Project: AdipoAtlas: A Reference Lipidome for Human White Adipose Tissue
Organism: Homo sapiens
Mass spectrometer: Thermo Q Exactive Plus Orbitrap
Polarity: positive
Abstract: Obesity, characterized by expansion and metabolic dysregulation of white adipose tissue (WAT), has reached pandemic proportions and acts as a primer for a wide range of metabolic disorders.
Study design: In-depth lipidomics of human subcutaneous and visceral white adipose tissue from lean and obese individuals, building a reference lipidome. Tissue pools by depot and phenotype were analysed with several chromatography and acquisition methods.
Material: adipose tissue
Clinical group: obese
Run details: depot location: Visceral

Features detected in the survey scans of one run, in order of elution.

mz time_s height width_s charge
125.986 1318 9.8e5 4 -
223.096 1318 1.5e6 3 -
827.688 1318 8.1e5 9 1
762.660 1318 7.7e5 14 1
214.097 1319 7.2e5 5 -
214.095 1319 1.3e6 11 -
806.710 1320 3.2e6 9 -
214.084 1320 1.6e6 9 -
141.000 1321 5.3e6 5 -
102.092 1322 3.0e6 5 -
805.706 1322 5.3e6 9 -
650.644 1322 3.3e6 8 1
632.634 1322 1.3e6 7 1
807.713 1322 1.0e6 9 1
688.600 1322 6.7e5 9 1
672.626 1323 5.7e6 9 1
403.357 1323 1.4e6 10 1
814.691 1323 5.4e5 10 -
102.092 1323 2.6e6 2 -
721.577 1323 1.3e6 9 1
819.647 1323 6.3e5 10 1
121.123 1324 1.6e6 112 -
125.986 1324 1.1e6 82 -
177.055 1325 3.2e6 6 -
699.595 1325 1.3e6 10 1
160.023 1325 7.9e5 3 -
214.095 1327 1.8e6 15 -
214.084 1328 1.8e6 9 -
220.934 1328 7.2e5 180 -
214.084 1331 2.0e6 12 -
223.096 1331 1.7e6 13 -
177.055 1333 3.4e6 8 -
141.000 1333 5.3e6 6 -
288.922 1334 1.1e6 100 -
223.096 1335 1.7e6 4 -
114.092 1336 1.9e6 62 -
897.751 1336 2.1e6 12 1
871.736 1336 1.3e6 10 1
923.767 1336 8.8e5 12 1
892.796 1336 7.5e5 15 1
866.780 1336 5.4e5 11 -
214.094 1338 1.5e6 8 -
159.011 1339 2.8e6 21 -
141.000 1340 5.5e6 10 -
177.055 1340 3.6e6 15 -
223.096 1340 1.8e6 5 -
159.030 1340 1.2e6 28 -
160.023 1340 7.8e5 16 -
976.778 1341 6.8e5 11 1
214.095 1341 1.5e6 11 -
738.660 1342 4.9e6 10 1
743.615 1342 3.5e6 10 -
646.649 1342 1.7e6 8 -
759.589 1342 1.1e6 11 1
702.616 1342 6.8e5 10 1
102.128 1342 5.9e5 339 -
214.084 1343 1.8e6 14 -
664.660 1344 4.4e6 9 1
647.653 1345 7.2e5 8 1
712.644 1346 3.0e6 9 1
717.600 1346 1.9e6 9 1
744.619 1346 1.7e6 10 -
733.574 1346 5.3e5 10 1
103.956 1347 8.7e5 7 -
764.676 1348 3.6e6 12 1
769.631 1348 2.8e6 13 1
102.092 1349 2.8e6 36 -
790.691 1349 2.2e6 20 1
158.154 1349 1.1e6 153 -
223.096 1350 1.7e6 8 -
785.605 1350 9.6e5 12 1
103.956 1350 7.8e5 60 -
159.011 1350 2.7e6 14 -
214.084 1350 1.9e6 13 -
215.089 1350 1.8e6 66 -
214.085 1351 2.2e6 7 -
177.055 1353 3.4e6 7 -
149.023 1353 3.0e6 50 -
805.706 1355 4.3e6 9 1
223.096 1355 1.6e6 4 -
403.357 1356 1.2e6 10 1
141.000 1356 5.5e6 6 -
827.688 1356 1.0e6 9 1
159.011 1357 2.5e6 3 -
159.011 1359 2.9e6 9 -
149.023 1359 2.9e6 9 -
114.092 1360 1.7e6 3 -
837.636 1360 1.0e6 11 1
816.707 1360 3.0e6 13 1
821.662 1360 2.8e6 12 1
795.647 1360 2.1e6 20 1
160.023 1361 8.5e5 30 -
141.000 1362 5.6e6 3 -
811.620 1362 7.4e5 19 -
842.723 1364 1.6e6 12 -
848.681 1365 1.1e6 11 -
223.096 1365 1.8e6 10 -
214.095 1366 1.9e6 16 1
102.092 1366 2.6e6 10 -
847.678 1367 1.8e6 12 -
863.652 1367 7.1e5 11 1
843.726 1367 1.1e6 12 1
284.295 1367 6.3e5 199 -
177.055 1369 3.5e6 25 -
899.767 1369 9.5e5 10 1
591.496 1369 8.2e5 36 -
925.782 1369 7.0e5 8 -
226.951 1370 4.3e6 77 1
159.011 1370 2.9e6 8 -
223.096 1370 1.7e6 3 -
430.914 1371 8.4e5 117 -
141.000 1371 5.4e6 3 -
232.119 1371 1.2e6 447 -
158.964 1371 1.0e6 120 -
226.951 1373 4.0e6 42 -
114.092 1373 1.7e6 12 -
362.926 1373 9.0e5 119 -
149.023 1374 3.1e6 19 -
279.159 1374 1.1e6 363 -
223.096 1375 1.7e6 10 -
899.709 1375 1.7e6 9 1
672.596 1375 7.6e5 8 1
102.092 1375 2.7e6 6 -
873.693 1375 1.7e6 10 -
894.754 1375 1.4e6 11 1
677.551 1375 7.9e5 7 1
889.667 1375 6.5e5 8 1
171.138 1375 6.3e5 293 -
915.683 1375 6.0e5 8 -
159.011 1376 2.9e6 4 -
141.000 1376 5.7e6 10 -
236.071 1376 2.1e6 60 -
216.923 1377 1.1e6 43 -
214.085 1378 2.0e6 10 -
214.085 1378 1.8e6 12 -
160.023 1378 8.3e5 12 -
868.738 1379 1.7e6 13 1
189.097 1379 5.8e5 146 -
874.697 1379 9.6e5 10 -
338.341 1379 7.7e5 229 -
144.982 1380 4.1e6 15 -
214.095 1380 1.5e6 12 -
159.011 1381 3.0e6 17 -
223.096 1382 1.6e6 2 -
164.013 1382 7.6e5 39 -
118.065 1383 1.9e6 84 -
114.092 1383 1.9e6 61 -
121.123 1383 1.8e6 54 -
141.000 1383 3.9e6 3 -
787.620 1384 1.6e6 9 1
745.631 1384 2.4e6 8 1
794.713 1384 2.4e6 11 1
813.636 1384 1.6e6 14 1
761.605 1385 5.7e5 7 1
121.122 1386 1.5e6 3 -
839.652 1387 1.8e6 10 1
214.084 1388 1.8e6 7 -
821.731 1388 5.5e5 9 -
214.095 1389 1.6e6 22 -
223.096 1390 1.8e6 9 1
160.023 1392 8.8e5 21 -
215.089 1393 1.8e6 20 -
223.096 1394 1.6e6 2 -
102.092 1394 4.4e6 7 -
849.693 1395 5.8e6 13 1
177.055 1395 3.3e6 12 -
865.667 1395 1.4e6 13 1
144.982 1395 3.5e6 19 -
141.000 1396 5.6e6 3 -
214.085 1396 1.4e6 6 -
119.086 1398 5.6e5 448 -
871.757 1399 5.9e6 16 -
875.709 1399 5.0e6 16 1
901.725 1399 3.6e6 10 1
806.723 1399 1.6e6 11 1
917.699 1399 8.7e5 13 1
214.084 1400 1.9e6 21 -
780.707 1401 1.2e6 9 1
149.023 1401 3.0e6 33 -
872.760 1401 1.8e6 14 1
868.738 1401 5.7e5 9 1
189.097 1402 6.5e5 38 -
946.785 1403 5.5e5 9 1
102.092 1404 3.3e6 6 -
832.738 1404 1.6e6 8 1
891.683 1404 1.3e6 17 1
920.769 1404 1.3e6 8 -
837.694 1404 1.0e6 7 1
877.716 1404 9.8e5 15 -
811.678 1404 7.2e5 11 1
925.725 1405 8.9e5 6 1
121.123 1406 1.8e6 23 -
921.773 1406 8.3e5 7 -
177.055 1407 3.2e6 5 -
214.084 1407 2.0e6 14 -
141.000 1408 5.7e6 8 1
217.089 1408 1.5e6 261 -
159.030 1408 1.3e6 13 -
160.023 1408 8.8e5 2 -
214.095 1410 1.5e6 13 1
223.096 1410 1.5e6 18 -
160.023 1411 7.2e5 3 -
705.582 1411 7.1e5 7 1
858.754 1411 1.1e6 13 1
927.740 1411 1.0e6 13 1
700.627 1412 2.1e6 6 1
841.667 1413 1.6e6 12 -
141.000 1415 6.1e6 11 -
215.089 1415 1.9e6 9 -
842.671 1416 8.2e5 12 1
799.678 1416 4.5e6 9 1
922.785 1416 4.0e6 8 1
521.456 1416 6.4e5 8 1
121.123 1417 2.2e6 43 -
815.652 1417 8.3e5 9 1
214.095 1418 1.5e6 16 -
867.683 1420 1.4e6 13 1
773.662 1420 9.7e5 4 1
523.472 1420 8.2e5 7 -
177.055 1422 2.6e6 7 -
144.982 1422 2.4e6 10 -
215.089 1422 1.9e6 53 -
903.740 1424 4.7e6 12 1
919.714 1424 9.2e5 11 1
141.000 1426 5.1e6 4 -
214.095 1426 1.6e6 19 -
144.982 1426 2.5e6 7 -
141.000 1427 5.8e6 8 -
159.030 1427 1.3e6 7 -
159.011 1428 3.1e6 37 -
214.084 1428 1.9e6 10 -
102.092 1428 3.7e6 11 -
893.699 1428 1.7e6 13 1
948.800 1429 9.8e5 10 1
834.754 1430 5.6e6 9 1
922.785 1430 3.4e6 7 1
927.740 1430 1.2e6 7 1
810.745 1430 5.6e5 9 1
158.154 1431 7.9e5 19 -
214.081 1431 5.4e5 5 -
839.709 1433 1.4e6 11 1
860.770 1433 4.2e6 12 -
808.738 1433 3.2e6 9 1
177.055 1434 2.8e6 14 -
886.785 1434 1.6e6 12 -
223.096 1434 1.4e6 8 -
813.694 1434 8.2e5 8 1
159.011 1434 3.1e6 7 -
146.980 1435 1.2e6 14 1
887.789 1435 9.8e5 12 -
362.926 1435 6.9e5 20 -
861.773 1436 2.5e6 11 1
236.071 1436 1.8e6 19 -
865.725 1436 1.6e6 8 1
782.723 1436 7.3e5 12 1
891.741 1437 6.0e5 10 1
114.092 1437 1.5e6 3 -
215.087 1437 1.0e6 53 -
216.923 1437 7.0e5 19 -
144.982 1438 2.7e6 11 -
149.023 1438 2.5e6 24 -
102.092 1438 2.4e6 4 -
955.772 1438 6.3e5 7 -
1242.842 1438 5.6e5 25 -
114.092 1439 1.5e6 7 -
102.092 1440 3.0e6 5 -
158.964 1440 7.8e5 7 -
160.023 1440 7.3e5 3 -
945.730 1440 6.3e5 7 1
159.011 1440 3.2e6 4 -
929.756 1440 3.1e6 5 1
950.816 1440 1.6e6 9 1
1240.344 1440 1.0e6 19 1
1241.843 1440 9.3e5 22 2
223.096 1441 1.4e6 22 -
159.011 1442 3.0e6 2 -
144.982 1442 2.4e6 2 -
141.000 1443 5.5e6 2 -
177.055 1443 2.5e6 12 -
100.076 1443 6.1e6 3 -
869.699 1443 1.6e6 10 1
1240.844 1443 1.1e6 17 -
159.030 1444 1.2e6 5 -
159.011 1444 2.9e6 6 -
144.982 1444 2.4e6 7 -
141.000 1445 5.2e6 5 -
100.087 1446 1.8e6 3 -
214.095 1448 1.5e6 9 -
874.827 1448 6.1e5 4 -
575.503 1449 6.4e5 11 -
100.088 1449 2.8e6 4 -
100.199 1449 1.7e6 9 -
100.087 1449 1.1e6 3 3
843.683 1449 7.0e5 11 -
100.198 1449 6.7e5 9 -
848.726 1449 5.4e5 6 -
905.756 1450 4.2e6 19 1
549.487 1450 1.2e6 8 1
577.519 1450 5.4e5 10 1
827.709 1450 3.6e6 11 1
141.000 1451 5.6e6 2 -
874.829 1451 8.6e5 5 1
523.472 1451 6.6e5 12 1
141.000 1453 5.3e6 9 -
214.084 1453 1.8e6 4 -
102.092 1454 2.8e6 12 1
144.982 1454 2.4e6 5 -
214.084 1454 2.1e6 8 -
895.714 1454 1.8e6 16 1
801.694 1454 7.2e5 10 -
551.503 1454 6.9e5 17 -
947.727 1454 6.5e5 12 1
159.011 1456 2.9e6 4 -
214.095 1456 1.6e6 12 1
926.816 1457 3.6e6 19 -
102.092 1457 2.6e6 5 -
928.823 1457 8.0e5 20 -
121.122 1457 1.6e6 3 -
177.055 1458 2.7e6 6 -
226.951 1459 2.6e6 6 -
118.065 1459 1.8e6 35 -
141.000 1460 5.6e6 6 -
921.731 1461 6.5e5 21 -
214.098 1461 6.4e5 5 -
102.092 1462 2.1e6 2 -
214.084 1462 2.0e6 6 -
888.801 1463 4.0e6 13 1
952.832 1463 1.2e6 9 -
101.079 1463 6.4e5 31 -
894.759 1464 7.7e5 14 -
141.000 1465 5.5e6 7 -
149.023 1465 2.7e6 38 -
214.095 1465 1.6e6 13 -
223.096 1465 1.4e6 5 -
863.788 1465 5.4e6 10 1
159.011 1465 3.1e6 33 -
177.055 1465 2.8e6 6 -
893.756 1465 1.2e6 15 -
953.835 1465 7.9e5 9 1
214.084 1466 1.9e6 11 -
200.074 1466 6.8e5 311 -
288.922 1466 6.3e5 21 -
836.769 1467 5.0e6 11 1
867.740 1467 3.0e6 10 1
927.820 1467 2.0e6 20 -
883.714 1467 7.2e5 9 1
931.772 1467 1.4e6 10 1
841.725 1469 2.2e6 9 1
838.776 1469 9.7e5 10 -
144.982 1469 2.9e6 8 -
223.096 1469 1.5e6 8 -
226.951 1470 3.6e6 16 -
177.055 1470 3.0e6 6 -
114.092 1470 1.5e6 33 -
158.964 1471 8.9e5 22 -
362.926 1471 6.8e5 20 -
236.071 1471 2.1e6 16 -
430.914 1471 6.6e5 20 1
214.095 1472 1.4e6 18 -
324.207 1472 6.7e5 489 -
102.092 1472 3.1e6 36 -
121.123 1473 2.1e6 11 -
810.754 1473 1.0e6 17 1
216.923 1473 7.4e5 18 -
144.982 1474 3.0e6 7 -
223.096 1474 1.5e6 3 -
100.422 1475 1.1e6 9 -
923.746 1476 2.2e6 5 1
910.781 1476 1.8e6 7 1
100.311 1477 2.2e6 7 -
159.030 1477 1.2e6 10 -
102.128 1478 5.9e5 60 -
100.311 1478 1.1e6 4 3
214.084 1479 2.1e6 20 -
100.312 1480 3.1e6 6 -
100.423 1480 2.0e6 7 3
876.843 1480 7.0e5 6 1
100.535 1480 5.4e5 6 -
216.096 1481 1.5e6 510 -
100.646 1481 5.9e5 10 -
100.535 1481 5.5e5 7 3
149.023 1482 2.1e6 6 -
159.030 1482 1.3e6 8 -
100.312 1483 3.0e6 6 -
907.832 1483 2.3e6 11 -
898.733 1483 1.4e6 15 -
949.743 1483 9.2e5 11 1
877.759 1483 6.3e5 10 -
928.832 1483 3.6e6 12 1
603.534 1483 1.1e6 10 1
883.762 1484 2.3e6 15 1
141.000 1485 5.3e6 9 -
215.089 1485 2.2e6 30 -
214.095 1485 1.7e6 34 -
160.023 1485 9.4e5 52 -
121.123 1486 2.0e6 30 -
577.519 1487 2.3e6 9 1
897.730 1487 2.2e6 14 -
103.112 1487 6.2e5 57 -
144.982 1488 2.3e6 3 -
